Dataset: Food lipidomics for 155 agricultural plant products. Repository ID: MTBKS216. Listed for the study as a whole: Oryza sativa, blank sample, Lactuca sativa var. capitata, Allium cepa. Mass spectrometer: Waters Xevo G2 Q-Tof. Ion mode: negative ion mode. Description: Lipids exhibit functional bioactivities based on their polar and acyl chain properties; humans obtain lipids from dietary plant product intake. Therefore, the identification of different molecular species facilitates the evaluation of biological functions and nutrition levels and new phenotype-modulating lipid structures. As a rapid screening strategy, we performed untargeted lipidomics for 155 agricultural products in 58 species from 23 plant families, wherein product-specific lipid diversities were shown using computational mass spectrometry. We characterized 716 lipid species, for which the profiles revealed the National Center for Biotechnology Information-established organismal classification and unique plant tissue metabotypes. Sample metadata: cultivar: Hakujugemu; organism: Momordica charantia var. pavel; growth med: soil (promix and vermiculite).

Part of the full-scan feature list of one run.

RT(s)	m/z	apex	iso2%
853	214.8791	2.2e2	-
853	148.0486	4.5e2	-
853	305.9366	2.3e2	-
853	106.0431	2.0e2	-
853	255.8202	2.0e2	-
854	109.0395	6.0e2	-
854	168.8876	3.0e2	-
854	180.9219	2.5e2	-
854	210.9470	2.4e2	-
854	322.7126	3.7e2	-
854	261.8926	2.2e2	-
854	263.8899	2.0e2	-
855	199.8049	3.4e2	-
855	195.8095	7.0e2	-
855	134.8617	2.9e2	-
855	341.0528	2.8e2	-
855	160.8425	3.6e2	-
855	107.0281	2.7e2	-
855	223.8396	2.1e2	-
856	132.8653	3.4e2	-
856	189.8607	2.2e2	-
857	182.9211	4.7e2	-
857	100.9337	4.2e2	-
858	221.8426	5.9e2	-
858	257.8212	2.8e2	-
859	178.9805	3.5e2	-
859	243.8985	3.2e2	-
859	148.0508	2.1e2	-
859	137.0084	3.6e2	-
859	187.8633	3.6e2	-
859	180.9232	3.0e2	-
860	199.8006	5.3e2	-
860	320.7158	4.8e2	-
860	206.9737	2.5e2	-
860	189.8630	2.1e2	-
860	669.4495	2.1e2	-
860	121.0433	2.2e2	-
860	180.8411	6.2e2	-
860	125.8735	2.2e2	-
861	199.8042	4.3e2	-
861	221.8410	4.0e2	-
861	136.0463	3.9e2	-
861	158.9734	2.2e2	-
861	142.0426	2.4e2	-
861	160.8383	5.2e2	-
862	219.8445	7.4e2	-
862	141.8685	2.9e2	-
862	257.8165	2.3e2	-
862	243.9026	2.0e2	-
862	160.8430	2.0e2	-
863	137.0063	2.3e2	-
863	180.8379	4.9e2	-
863	210.9514	4.7e2	-
863	299.0007	2.5e2	-
863	168.8863	2.0e2	-
864	187.8600	3.7e2	-
864	178.9746	3.3e2	-
865	189.8609	4.0e2	-
865	142.8799	3.6e2	-
865	221.8451	5.6e2	-
865	137.0093	2.5e2	-
865	197.8105	5.0e2	-
865	141.8703	2.2e2	-
866	134.8647	6.6e2	-
866	162.8370	5.1e2	-
866	210.9512	2.9e2	-
866	100.9286	4.3e2	-
866	320.7214	2.3e2	-
866	127.8694	2.2e2	-
867	180.8424	5.6e2	-
867	263.8860	2.7e2	-
867	162.8402	2.2e2	-
867	255.8252	4.3e2	-
867	322.7119	2.3e2	-
868	136.0507	2.8e2	-
868	259.8127	2.2e2	-
869	256.9540	2.3e2	-
